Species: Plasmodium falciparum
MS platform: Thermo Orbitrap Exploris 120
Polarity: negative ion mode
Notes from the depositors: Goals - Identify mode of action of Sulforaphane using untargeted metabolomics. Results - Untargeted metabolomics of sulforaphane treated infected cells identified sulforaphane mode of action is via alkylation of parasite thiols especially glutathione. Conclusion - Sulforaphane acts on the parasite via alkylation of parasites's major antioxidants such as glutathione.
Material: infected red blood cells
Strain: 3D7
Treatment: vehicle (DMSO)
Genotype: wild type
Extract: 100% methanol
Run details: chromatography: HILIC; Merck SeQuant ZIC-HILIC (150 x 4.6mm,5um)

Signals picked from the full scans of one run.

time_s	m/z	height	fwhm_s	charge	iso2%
989	89.024	1.5e6	5	-	-
993	94.981	4.0e6	11	-	-
994	172.958	1.8e6	15	-	-
994	371.219	1.5e6	110	1	-
1000	89.024	1.5e6	8	-	-
1001	173.104	2.7e6	18	1	-
1001	166.984	1.0e6	21	-	-
1002	385.234	2.4e6	118	-	-
1002	91.022	8.6e5	5	1	-
1005	166.984	9.9e5	46	-	-
1005	91.022	8.8e5	7	-	-
1007	172.958	2.0e6	21	-	-
1007	89.024	1.5e6	10	-	-
1011	94.981	3.8e6	10	-	-
1016	91.022	9.2e5	14	-	-
1019	94.981	3.4e6	8	-	-
1025	89.024	1.4e6	5	-	-
1026	94.981	3.0e6	5	-	-
1027	91.022	8.7e5	6	-	-
1028	94.981	3.1e6	8	-	-
1028	172.958	1.5e6	30	-	-
1030	89.024	1.3e6	3	-	-
1031	89.024	1.4e6	19	-	-
1037	91.022	7.9e5	5	-	-
1039	94.981	3.2e6	11	-	-
1047	89.024	1.4e6	11	-	-
1048	94.981	3.0e6	8	-	-
1052	194.906	4.0e6	4	-	-
1053	89.024	1.3e6	4	-	-
1063	94.981	6.9e6	6	-	-
1064	172.958	3.6e6	6	-	-
1064	467.141	2.1e6	6	1	6
1064	294.179	1.9e6	14	-	-
1064	170.997	1.5e6	8	1	4
1064	208.935	1.4e6	4	-	-
1064	232.925	9.9e5	5	-	-
1064	89.024	1.4e6	87	-	-
1067	293.176	1.1e7	13	-	-
1071	185.075	1.1e6	9	2	-
1071	371.157	9.5e5	12	1	9
1072	487.306	2.2e6	11	1	30
1072	385.172	1.0e6	13	1	-
1072	451.150	7.4e5	13	1	-
1073	192.083	1.5e6	9	2	-
1073	91.022	1.4e6	76	-	-
1073	166.054	1.4e6	9	-	-
1073	144.965	7.6e5	7	-	-
1073	199.090	7.3e5	13	2	-
1074	788.545	1.2e6	27	1	14
1075	94.981	9.2e6	15	-	-
1077	114.936	1.4e6	7	-	-
1079	514.324	1.1e7	11	1	4
1079	144.965	9.7e6	7	-	-
1080	189.132	7.8e5	29	-	-
1083	114.936	3.2e6	6	-	-
1085	81.059	1.8e6	9	-	-
1085	717.485	1.3e6	26	-	-
1086	235.121	1.2e6	27	1	-
1086	182.009	9.0e5	11	-	-
1087	199.170	4.1e6	12	1	-
1088	983.720	1.1e6	19	1	22
1088	271.228	7.5e5	14	1	-
1088	309.174	7.3e5	15	1	70
1089	277.184	7.4e7	15	1	4
1089	451.329	6.1e7	23	-	-
1089	729.521	5.1e7	20	1	8
1089	291.200	4.5e7	16	1	4
1089	255.233	3.4e7	19	1	-
1089	743.536	2.9e7	25	1	9
1089	739.498	2.6e7	22	1	10
1089	305.216	1.8e7	18	1	4
1089	391.285	5.8e6	13	1	4
1089	679.504	3.2e6	22	-	-
1089	399.250	3.0e6	22	1	-
1089	81.059	2.5e6	13	-	-
1089	517.368	2.1e6	18	-	-
1089	265.148	1.8e6	18	1	9
1089	319.231	1.7e6	21	-	-
1089	389.270	1.5e6	13	1	-
1089	82.616	1.4e6	25	-	-
1089	205.160	1.2e6	37	-	-
1089	82.167	1.2e6	21	-	-
1089	81.170	1.0e6	18	-	-
1089	237.124	9.4e5	29	1	-
1089	732.521	7.4e5	22	1	-
1090	677.497	3.8e7	21	-	-
1090	955.689	4.1e6	16	1	19
1090	116.934	3.8e6	7	-	-
1090	969.705	2.8e6	19	-	-
1090	75.278	1.8e6	21	-	-
1091	227.202	5.0e7	16	1	1
1092	452.332	1.6e7	24	-	-
1092	503.353	3.8e6	14	1	5
1092	518.372	7.4e5	16	-	-
1094	225.161	2.8e7	28	1	-
1094	513.329	2.3e7	23	1	3
1094	678.501	1.5e7	21	-	-
1095	114.936	1.2e7	10	-	-
1095	757.552	1.1e7	25	1	10
1095	116.934	5.4e6	6	-	-
1095	453.336	1.9e6	23	-	-
1095	123.902	1.4e6	26	-	-
1095	970.708	1.3e6	23	1	-
1095	771.568	1.2e6	25	1	-
1096	531.384	9.9e5	17	-	-
1096	130.931	2.0e6	8	-	-
1097	716.524	1.1e6	41	1	8
1099	114.936	1.2e7	5	1	-
1099	203.869	5.5e6	22	1	89
1099	132.929	1.2e6	22	-	-
1100	212.835	2.4e6	29	-	-
1101	292.802	1.4e6	17	1	-
1102	130.931	2.6e6	16	-	-
1102	216.830	8.1e5	25	-	-
1104	196.867	2.2e6	24	-	-
1104	214.833	2.2e6	31	-	-
1104	294.800	1.8e6	17	1	42
1104	207.865	1.1e6	20	-	-
1107	194.869	2.5e6	24	1	-
1107	285.799	1.5e6	15	1	42
1107	283.801	1.1e6	19	-	-
1107	303.765	8.1e5	21	-	-
1107	105.936	7.9e5	34	-	-
1108	294.765	1.1e6	15	-	-
1108	820.571	9.4e5	51	1	-
1108	205.832	8.8e5	20	-	-
1108	203.834	8.6e5	21	-	-
1108	848.603	7.5e5	78	1	-
1108	292.767	7.4e5	15	-	-
1110	114.936	7.4e6	5	-	-
1114	182.989	1.0e6	27	-	-
1119	116.934	1.8e6	5	-	-
1137	182.989	1.1e6	13	-	-
1141	182.989	1.1e6	17	-	-
1143	551.285	2.9e6	14	1	28
1143	98.949	1.9e6	13	-	-
1146	91.022	9.3e5	7	-	-
1146	89.024	8.5e5	5	-	-
1152	114.936	1.0e6	9	-	-
1154	91.022	1.2e6	4	-	-
1158	91.022	9.4e5	5	-	-
1162	91.022	8.9e5	4	1	-
1168	91.022	9.5e5	5	-	-
1171	91.022	1.0e6	15	-	-
1181	89.024	8.9e5	41	-	-
1200	91.022	1.0e6	7	-	-
1216	91.022	1.3e6	19	-	-
1235	89.024	8.8e5	62	-	-
1245	91.022	1.1e6	23	-	-
1256	91.022	1.1e6	4	-	-
